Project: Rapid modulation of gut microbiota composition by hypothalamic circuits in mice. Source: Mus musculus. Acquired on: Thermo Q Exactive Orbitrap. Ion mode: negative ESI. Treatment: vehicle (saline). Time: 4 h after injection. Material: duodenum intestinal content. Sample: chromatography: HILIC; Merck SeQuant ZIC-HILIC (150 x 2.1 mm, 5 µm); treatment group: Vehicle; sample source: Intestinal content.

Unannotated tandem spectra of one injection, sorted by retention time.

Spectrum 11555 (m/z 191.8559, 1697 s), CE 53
61.9883 1000
145.8636 501
163.8740 314
91.9921 57
191.8562 51
92.9987 46
63.9924 33

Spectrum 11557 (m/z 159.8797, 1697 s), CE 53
141.8694 1000
61.9884 856
159.8795 688
91.9914 143

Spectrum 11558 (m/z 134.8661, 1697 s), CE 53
134.8669 1000
92.0264 502
65.0145 223
91.9918 99
106.0300 91
63.9872 71
65.9989 70
89.0252 67

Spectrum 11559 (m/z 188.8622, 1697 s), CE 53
61.9883 1000
142.8696 142
160.8807 119
124.8927 116

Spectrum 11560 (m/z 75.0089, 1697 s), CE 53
75.0090 1000
66.8925 146
65.6812 139
62.1243 107

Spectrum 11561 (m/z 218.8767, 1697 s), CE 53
61.9883 1000
154.9486 219
68.9958 166
186.2027 63
105.0264 59
91.9921 58
64.9325 51

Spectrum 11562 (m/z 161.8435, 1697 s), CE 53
143.8666 1000
161.8445 367
91.9939 212
148.9191 211

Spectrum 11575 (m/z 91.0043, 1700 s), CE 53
84.5820 1000
85.4164 969
58.1110 946
85.9984 914
73.5227 912
55.7206 907
54.8704 900
74.6148 881

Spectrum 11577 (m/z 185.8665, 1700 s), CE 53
61.9883 1000
139.8741 754
157.8848 391
91.9926 131

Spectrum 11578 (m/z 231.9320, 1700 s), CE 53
61.9883 1000
99.9268 166
179.8587 30
143.9080 28
100.9197 28
91.9403 24
200.8650 23

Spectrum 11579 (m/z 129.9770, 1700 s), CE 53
61.9883 1000
88.0416 31
93.5057 26
91.9898 26
80.3603 25
73.8040 25

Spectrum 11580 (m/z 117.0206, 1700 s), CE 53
73.0297 1000
99.9269 779
91.9915 235
117.0206 201
55.0812 101
55.0048 88

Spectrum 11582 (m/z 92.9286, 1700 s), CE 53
65.0147 1000
92.9293 968
82.3085 369
82.6218 359
64.1244 334
60.8253 317

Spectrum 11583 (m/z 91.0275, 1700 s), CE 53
84.2033 1000
72.9934 856
58.6197 812

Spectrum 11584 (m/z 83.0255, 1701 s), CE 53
83.0256 1000
60.9868 125
77.8968 103

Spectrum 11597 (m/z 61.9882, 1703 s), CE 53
61.9883 1000

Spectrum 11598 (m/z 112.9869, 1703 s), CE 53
68.9959 1000
112.9869 25

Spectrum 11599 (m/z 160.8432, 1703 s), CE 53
160.8434 1000
91.9932 25
91.9884 24
101.9598 16
102.0709 15

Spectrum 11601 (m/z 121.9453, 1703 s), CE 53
61.9883 1000
91.9926 58
96.0616 24
79.0216 23
72.9509 22

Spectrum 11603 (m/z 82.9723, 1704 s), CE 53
57.9817 1000
66.4146 843
55.8783 832
61.5101 816
50.2883 776

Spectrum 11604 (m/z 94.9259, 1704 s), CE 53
94.9261 1000
89.6413 452
50.8671 388
52.4492 376
54.7949 356
51.4927 336

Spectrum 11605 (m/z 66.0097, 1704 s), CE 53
66.0097 1000
50.8487 18
60.0851 16
51.5546 15
50.7385 14

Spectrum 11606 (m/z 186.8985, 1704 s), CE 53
61.9883 1000
122.8960 304
91.9898 93
81.8871 62
158.8505 61
144.9836 60
119.9378 57

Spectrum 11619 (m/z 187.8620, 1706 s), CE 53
61.9883 1000
141.8694 635
159.8799 447
187.8623 70

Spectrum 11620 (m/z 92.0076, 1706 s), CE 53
59.1417 1000
51.9093 878
72.0512 822
50.9023 818

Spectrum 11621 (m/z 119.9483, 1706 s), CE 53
61.9884 1000
91.9911 19

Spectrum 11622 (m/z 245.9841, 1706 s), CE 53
61.9884 1000
68.9959 16

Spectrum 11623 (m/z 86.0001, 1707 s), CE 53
86.0002 1000
67.3545 68
57.5908 63
60.4145 62
57.6022 59

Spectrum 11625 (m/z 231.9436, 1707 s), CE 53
61.9883 1000
99.9268 186
146.9671 46
91.9908 43
112.8903 28

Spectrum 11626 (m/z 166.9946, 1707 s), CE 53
68.9958 1000
91.9897 333
51.9417 134

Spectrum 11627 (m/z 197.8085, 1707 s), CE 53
61.9884 1000
162.8401 445
68.9959 184
197.8089 115
160.8438 96
115.8854 95

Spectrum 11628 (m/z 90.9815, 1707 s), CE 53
87.1128 1000
83.2416 892
71.5625 805
55.5636 800

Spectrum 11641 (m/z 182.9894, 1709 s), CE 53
68.9958 1000
112.9869 284

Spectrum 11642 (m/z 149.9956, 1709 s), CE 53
149.9957 1000
106.0061 467
123.6379 303
116.0664 301
145.4531 272
64.6159 254
55.4632 247
89.7034 241

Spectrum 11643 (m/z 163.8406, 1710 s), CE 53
61.9882 1000
91.9921 931
128.3333 405
97.6328 383
136.2752 381
68.0148 364

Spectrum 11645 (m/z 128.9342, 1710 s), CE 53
84.9437 1000
91.9896 197
84.1585 118
68.5213 102
80.8037 101
58.7619 96
61.4406 91
61.6013 89

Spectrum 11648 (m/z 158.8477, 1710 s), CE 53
158.8480 1000
84.0269 334
53.9763 303
61.0104 271

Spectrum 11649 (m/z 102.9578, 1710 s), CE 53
61.9885 1000
91.9907 672
59.0138 475
58.0239 383

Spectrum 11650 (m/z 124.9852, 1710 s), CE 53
61.9884 1000
96.9611 97
99.7849 52
121.8202 51
94.3409 51
81.0732 50
58.3586 42

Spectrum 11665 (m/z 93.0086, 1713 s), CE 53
93.0102 1000
65.0146 768
64.0067 271

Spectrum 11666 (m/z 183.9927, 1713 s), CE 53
68.9958 1000
69.9992 505
113.9905 233
112.9869 111
57.9757 48
180.0153 31

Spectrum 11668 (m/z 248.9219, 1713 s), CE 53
99.9269 1000
91.9923 235
61.9885 171
115.9222 121
88.8933 119
203.1608 119

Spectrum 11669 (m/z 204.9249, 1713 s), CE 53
61.9883 1000
69.0137 45
78.0058 37
51.9456 37

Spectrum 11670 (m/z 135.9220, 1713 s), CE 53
61.9884 1000
80.8988 84
91.9889 83
69.0148 75

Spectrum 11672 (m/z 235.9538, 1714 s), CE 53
61.9883 1000
91.9931 105
178.3633 67
140.9183 63
89.6435 58
71.5628 56
111.7567 53
63.3465 52
64.2842 49

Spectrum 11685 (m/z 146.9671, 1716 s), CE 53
61.9883 1000

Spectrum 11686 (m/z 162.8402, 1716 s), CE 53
162.8404 1000
61.9884 551
91.9930 26
96.0846 20

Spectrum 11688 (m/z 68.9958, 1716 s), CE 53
58.4257 1000
53.8866 935
55.7668 820
54.0839 765

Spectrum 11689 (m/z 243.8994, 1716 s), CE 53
61.9883 1000
243.9007 50
235.8461 29
197.9080 28
101.0302 27
89.9263 25
70.0399 23

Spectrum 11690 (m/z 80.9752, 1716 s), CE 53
68.6017 1000
78.8432 957
51.4841 833

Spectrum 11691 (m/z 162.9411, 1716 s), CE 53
61.9883 1000
65.9449 37
133.0117 36
56.9400 31
